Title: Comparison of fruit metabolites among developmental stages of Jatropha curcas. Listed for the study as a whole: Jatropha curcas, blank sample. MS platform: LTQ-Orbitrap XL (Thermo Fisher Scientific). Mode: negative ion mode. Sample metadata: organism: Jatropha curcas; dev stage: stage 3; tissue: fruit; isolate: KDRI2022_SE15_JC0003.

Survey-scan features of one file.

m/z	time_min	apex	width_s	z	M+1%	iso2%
544.264	40.48	7.6e4	10	-	-	-
953.561	40.51	6.7e5	9	1	52	12
279.232	40.51	4.9e5	12	1	19	-
1306.602	40.51	2.2e5	16	1	59	-
993.592	40.57	5.4e5	12	1	69	23
179.058	40.57	8.5e4	10	-	-	-
119.035	40.60	7.3e5	214	-	-	-
527.284	40.60	5.7e5	10	1	31	-
579.303	40.60	7.4e4	17	-	-	-
865.416	40.63	5.6e5	14	1	43	12
552.285	40.63	3.0e5	14	1	29	26
742.376	40.63	1.6e5	16	1	34	-
503.296	40.63	8.3e4	30	-	-	-
736.276	40.65	3.8e5	17	1	42	59
445.235	40.65	2.7e5	31	1	29	-
1079.629	40.65	2.7e5	12	1	57	22
199.094	40.68	7.8e4	23	-	-	-
1000.587	40.71	1.6e5	21	1	60	18
1076.626	40.74	1.5e5	9	1	69	-
502.275	40.74	7.3e4	19	1	42	-
277.216	40.77	1.7e5	16	-	-	-
513.305	40.77	1.6e5	10	1	22	-
253.092	40.77	6.7e4	9	-	-	-
862.414	40.80	5.8e5	10	1	49	12
549.282	40.80	3.6e5	10	1	40	36
733.274	40.80	3.1e5	10	1	34	63
576.301	40.80	9.8e4	12	-	-	-
997.584	40.83	3.1e5	12	1	55	17
593.271	40.89	1.0e5	28	1	32	-
485.277	40.94	3.1e5	26	1	18	-
663.334	40.94	1.4e5	33	-	-	-
1314.600	40.94	1.1e5	29	-	-	-
494.968	40.97	1.1e5	15	-	-	-
255.232	41.00	4.7e5	29	1	17	-
339.199	41.00	2.5e5	34	-	-	-
551.259	41.00	8.6e4	24	-	-	-
1097.666	41.00	7.0e4	29	1	59	-
1313.597	41.03	1.7e5	27	-	-	-
832.380	41.03	1.5e5	33	1	40	-
967.550	41.06	3.3e5	22	1	50	-
381.231	41.11	8.1e4	38	-	-	-
311.222	41.14	2.4e5	10	-	-	-
1004.545	41.20	1.1e5	15	1	72	-
1137.653	41.23	6.9e4	17	1	73	-
699.379	41.26	4.6e5	10	1	41	10
825.386	41.31	9.0e4	12	1	32	-
960.556	41.31	7.9e4	14	-	-	-
862.413	41.40	2.6e5	12	1	41	-
549.282	41.40	1.2e5	12	1	45	45
733.273	41.40	1.1e5	12	-	-	-
997.583	41.40	8.3e4	11	-	-	-
225.057	41.40	8.3e4	12	-	-	-
593.271	41.43	1.2e5	18	-	-	-
513.305	41.43	9.1e4	9	-	-	-
735.270	41.43	8.4e4	9	1	51	-
350.109	41.43	7.0e4	131	-	-	-
725.394	41.46	1.6e5	9	1	32	-
572.064	41.46	1.2e5	98	-	-	-
833.356	41.49	1.3e5	59	-	-	-
562.313	41.55	7.2e5	18	1	27	-
199.090	41.55	7.1e4	21	-	-	-
552.284	41.55	6.6e4	14	-	-	-
291.196	41.58	1.0e5	11	-	-	-
311.222	41.61	4.4e5	11	1	19	-
865.417	41.61	6.8e4	23	-	-	-
642.320	41.73	1.2e5	11	-	-	-
478.292	41.73	7.9e4	27	-	-	-
275.201	41.76	1.7e5	11	-	-	-
339.217	41.76	1.1e5	9	-	-	-
199.091	41.76	7.5e4	48	-	-	-
513.180	41.76	7.0e4	11	-	-	-
431.243	41.79	1.6e5	14	-	-	-
152.996	41.79	1.2e5	84	-	-	-
758.343	41.82	9.2e4	43	-	-	-
266.964	41.90	8.1e4	12	-	-	-
830.589	41.90	6.9e4	44	-	-	-
577.267	41.96	6.6e4	20	-	-	-
490.292	42.05	1.8e5	14	1	26	-
1322.648	42.05	1.2e5	103	-	-	-
699.216	42.05	8.8e4	117	-	-	-
538.313	42.11	7.3e4	19	-	-	-
339.199	42.14	3.4e5	39	1	26	-
592.049	42.14	7.1e4	14	-	-	-
291.196	42.17	2.2e5	11	-	-	-
658.315	42.17	6.8e4	11	-	-	-
309.206	42.20	6.2e5	12	1	15	-
519.271	42.32	1.4e5	37	-	-	-
788.377	42.40	1.4e5	12	1	51	-
1191.581	42.40	1.3e5	12	1	59	-
475.245	42.40	1.0e5	10	-	-	-
659.237	42.40	6.6e4	14	-	-	-
1425.613	42.43	1.2e5	19	1	68	41
291.232	42.43	8.0e4	10	-	-	-
663.274	42.43	6.7e4	17	-	-	-
520.267	42.55	7.6e4	18	-	-	-
474.261	42.69	1.5e5	19	1	20	-
1099.674	42.72	6.7e4	14	-	-	-
199.092	42.81	7.7e4	51	-	-	-
613.226	42.81	6.6e4	16	-	-	-
375.292	42.87	1.2e5	11	-	-	-
